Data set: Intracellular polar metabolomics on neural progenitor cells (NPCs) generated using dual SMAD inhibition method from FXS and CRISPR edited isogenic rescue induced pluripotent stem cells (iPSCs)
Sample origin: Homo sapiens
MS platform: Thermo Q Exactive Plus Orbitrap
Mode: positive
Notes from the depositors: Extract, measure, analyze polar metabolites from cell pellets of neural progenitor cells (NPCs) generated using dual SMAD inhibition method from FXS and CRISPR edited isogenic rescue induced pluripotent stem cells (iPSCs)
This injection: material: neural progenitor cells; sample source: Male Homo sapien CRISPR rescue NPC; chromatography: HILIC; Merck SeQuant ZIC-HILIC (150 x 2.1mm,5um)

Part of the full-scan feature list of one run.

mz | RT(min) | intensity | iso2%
85.076 | 7.73 | 3.4e5 | -
201.123 | 7.73 | 2.7e5 | -
137.071 | 7.73 | 1.9e5 | -
210.124 | 7.73 | 1.5e5 | -
284.196 | 7.73 | 1.5e5 | -
279.159 | 7.73 | 1.1e5 | -
317.193 | 7.73 | 7.3e4 | -
315.206 | 7.73 | 5.8e4 | -
83.061 | 7.76 | 7.4e5 | -
233.035 | 7.76 | 2.5e5 | -
171.076 | 7.76 | 1.4e5 | -
332.095 | 7.76 | 1.4e5 | -
120.060 | 7.76 | 1.2e5 | -
129.139 | 7.76 | 1.2e5 | -
316.153 | 7.76 | 1.1e5 | -
199.056 | 7.76 | 9.8e4 | -
217.061 | 7.78 | 8.3e5 | -
231.134 | 7.78 | 4.4e5 | -
170.129 | 7.78 | 3.4e5 | -
198.043 | 7.78 | 2.4e5 | -
203.052 | 7.78 | 2.1e5 | -
214.067 | 7.78 | 2.1e5 | -
164.029 | 7.78 | 1.7e5 | -
118.091 | 7.78 | 1.3e5 | -
159.076 | 7.78 | 1.3e5 | -
252.048 | 7.78 | 1.2e5 | -
130.106 | 7.78 | 1.0e5 | -
247.129 | 7.78 | 9.8e4 | -
267.155 | 7.78 | 9.1e4 | -
166.064 | 7.78 | 9.0e4 | -
186.160 | 7.78 | 9.0e4 | -
380.151 | 7.78 | 8.5e4 | -
248.113 | 7.78 | 8.5e4 | -
75.057 | 7.78 | 6.5e4 | -
162.076 | 7.81 | 7.4e5 | -
251.123 | 7.81 | 6.8e5 | -
156.082 | 7.81 | 2.6e5 | -
384.089 | 7.81 | 2.2e5 | -
180.062 | 7.81 | 1.7e5 | -
219.134 | 7.81 | 1.7e5 | -
401.214 | 7.81 | 1.4e5 | -
228.086 | 7.81 | 1.3e5 | -
146.129 | 7.81 | 1.0e5 | -
203.223 | 7.81 | 1.0e5 | -
328.113 | 7.81 | 9.0e4 | -
158.117 | 7.81 | 8.9e4 | -
252.191 | 7.81 | 8.2e4 | -
189.160 | 7.81 | 7.3e4 | -
200.139 | 7.81 | 6.3e4 | -
157.074 | 7.83 | 5.0e5 | -
183.078 | 7.83 | 1.2e5 | -
378.177 | 7.83 | 1.2e5 | -
230.150 | 7.85 | 6.7e5 | -
666.131 | 7.85 | 6.3e5 | -
93.045 | 7.85 | 5.4e5 | -
102.092 | 7.85 | 5.3e5 | -
138.066 | 7.85 | 1.9e5 | -
172.097 | 7.85 | 1.8e5 | -
375.198 | 7.85 | 1.8e5 | -
134.071 | 7.85 | 1.6e5 | -
168.113 | 7.85 | 1.4e5 | -
118.134 | 7.85 | 1.1e5 | -
198.076 | 7.85 | 9.7e4 | -
178.058 | 7.88 | 8.0e5 | -
177.102 | 7.88 | 7.8e5 | -
112.087 | 7.88 | 7.2e5 | -
194.129 | 7.88 | 6.3e5 | -
166.097 | 7.88 | 5.7e5 | -
158.129 | 7.88 | 4.4e5 | -
184.097 | 7.88 | 4.1e5 | -
202.107 | 7.88 | 3.8e5 | -
193.097 | 7.88 | 3.2e5 | -
141.121 | 7.88 | 2.4e5 | -
82.053 | 7.88 | 2.1e5 | -
91.054 | 7.88 | 1.9e5 | -
136.087 | 7.88 | 1.8e5 | -
193.154 | 7.88 | 1.8e5 | -
179.154 | 7.88 | 1.4e5 | -
236.139 | 7.88 | 1.4e5 | -
215.139 | 7.88 | 1.1e5 | -
309.129 | 7.90 | 6.9e5 | -
223.165 | 7.90 | 2.2e5 | -
339.373 | 7.90 | 1.7e5 | -
73.085 | 7.90 | 1.3e5 | -
132.027 | 7.92 | 7.2e5 | -
132.056 | 7.92 | 4.8e5 | -
166.086 | 7.92 | 4.8e5 | -
336.087 | 7.92 | 4.5e5 | -
284.079 | 7.92 | 3.1e5 | -
264.191 | 7.92 | 3.0e5 | -
335.094 | 7.92 | 2.8e5 | -
197.128 | 7.92 | 2.7e5 | -
72.056 | 7.92 | 2.5e5 | -
168.065 | 7.92 | 1.8e5 | -
270.109 | 7.92 | 1.4e5 | -
184.144 | 7.92 | 1.3e5 | -
220.108 | 7.95 | 4.9e5 | -
202.097 | 7.95 | 4.0e5 | -
151.086 | 7.95 | 3.3e5 | -
176.118 | 7.95 | 2.9e5 | -
87.079 | 7.95 | 2.9e5 | -
144.102 | 7.95 | 2.4e5 | -
190.097 | 7.95 | 2.2e5 | -
179.118 | 7.95 | 2.2e5 | -
174.128 | 7.95 | 1.7e5 | -
191.081 | 7.95 | 1.3e5 | -
209.149 | 7.95 | 1.0e5 | -
170.032 | 7.97 | 7.7e5 | -
343.164 | 7.97 | 7.1e5 | -
154.058 | 7.97 | 6.6e5 | -
261.126 | 7.97 | 5.4e5 | -
249.155 | 7.97 | 5.3e5 | -
146.165 | 7.97 | 5.1e5 | -
152.022 | 7.97 | 4.7e5 | -
183.113 | 7.97 | 3.3e5 | -
164.118 | 7.97 | 2.4e5 | -
140.068 | 7.97 | 2.2e5 | -
259.107 | 7.97 | 2.1e5 | -
210.054 | 7.97 | 1.9e5 | -
166.134 | 7.97 | 1.8e5 | -
200.184 | 7.97 | 1.4e5 | -
115.050 | 8.00 | 4.9e5 | -
165.051 | 8.00 | 3.3e5 | -
225.144 | 8.00 | 2.5e5 | -
255.155 | 8.00 | 1.9e5 | -
358.218 | 8.00 | 1.8e5 | -
132.093 | 8.02 | 8.2e5 | -
107.061 | 8.02 | 2.7e5 | -
115.063 | 8.02 | 2.4e5 | -
192.113 | 8.02 | 2.1e5 | -
144.113 | 8.04 | 4.7e5 | -
89.108 | 8.04 | 2.9e5 | -
139.106 | 8.04 | 2.9e5 | -
370.051 | 8.04 | 2.3e5 | -
317.193 | 8.04 | 2.1e5 | -
154.086 | 8.04 | 1.8e5 | -
184.181 | 8.04 | 1.7e5 | -
247.106 | 8.04 | 1.4e5 | -
160.060 | 8.04 | 1.4e5 | -
91.055 | 8.04 | 1.4e5 | -
212.212 | 8.04 | 1.4e5 | -
333.334 | 8.04 | 1.3e5 | -
70.066 | 8.07 | 5.6e5 | -
144.982 | 8.07 | 5.3e5 | -
405.209 | 8.07 | 5.1e5 | -
340.153 | 8.07 | 2.3e5 | -
158.096 | 8.07 | 1.8e5 | -
151.048 | 8.09 | 7.7e5 | -
152.032 | 8.09 | 6.1e5 | -
294.202 | 8.09 | 3.2e5 | -
130.062 | 8.09 | 2.6e5 | -
180.087 | 8.09 | 2.3e5 | -
142.134 | 8.09 | 2.3e5 | -
426.047 | 8.09 | 1.9e5 | -
139.050 | 8.09 | 1.9e5 | -
239.160 | 8.09 | 1.7e5 | -
217.129 | 8.11 | 7.4e5 | -
142.097 | 8.11 | 2.1e5 | -
191.040 | 8.11 | 2.0e5 | -
367.149 | 8.14 | 1.9e5 | -
337.096 | 8.14 | 1.6e5 | -
195.122 | 8.14 | 1.6e5 | -
82.014 | 8.14 | 1.5e5 | -
248.233 | 8.14 | 1.3e5 | -
184.108 | 8.14 | 9.8e4 | -
210.072 | 8.16 | 5.4e5 | -
147.093 | 8.16 | 4.6e5 | -
147.067 | 8.16 | 4.3e5 | -
130.097 | 8.16 | 3.9e5 | -
112.039 | 8.16 | 3.8e5 | -
147.133 | 8.16 | 3.3e5 | -
225.053 | 8.16 | 3.3e5 | -
229.118 | 8.16 | 3.2e5 | -
146.980 | 8.16 | 3.0e5 | -
191.186 | 8.16 | 3.0e5 | -
170.058 | 8.16 | 2.9e5 | -
124.041 | 8.16 | 2.8e5 | -
158.154 | 8.16 | 1.7e5 | -
126.074 | 8.16 | 1.6e5 | -
119.118 | 8.16 | 1.6e5 | -
130.043 | 8.18 | 7.5e5 | -
124.059 | 8.18 | 6.9e5 | -
147.088 | 8.18 | 6.6e5 | -
128.071 | 8.18 | 6.5e5 | -
130.042 | 8.18 | 4.6e5 | -
130.040 | 8.18 | 4.4e5 | -
147.064 | 8.18 | 4.3e5 | -
225.087 | 8.18 | 2.9e5 | -
349.117 | 8.18 | 2.3e5 | -
226.049 | 8.18 | 2.2e5 | -
180.113 | 8.18 | 2.2e5 | -
218.128 | 8.18 | 1.8e5 | -
83.050 | 8.18 | 1.7e5 | -
204.123 | 8.18 | 1.7e5 | -
85.052 | 8.18 | 1.5e5 | -
153.066 | 8.21 | 5.2e5 | -
73.790 | 8.21 | 4.6e5 | -
185.032 | 8.21 | 3.5e5 | -
111.044 | 8.21 | 3.0e5 | -
524.057 | 8.21 | 2.0e5 | -
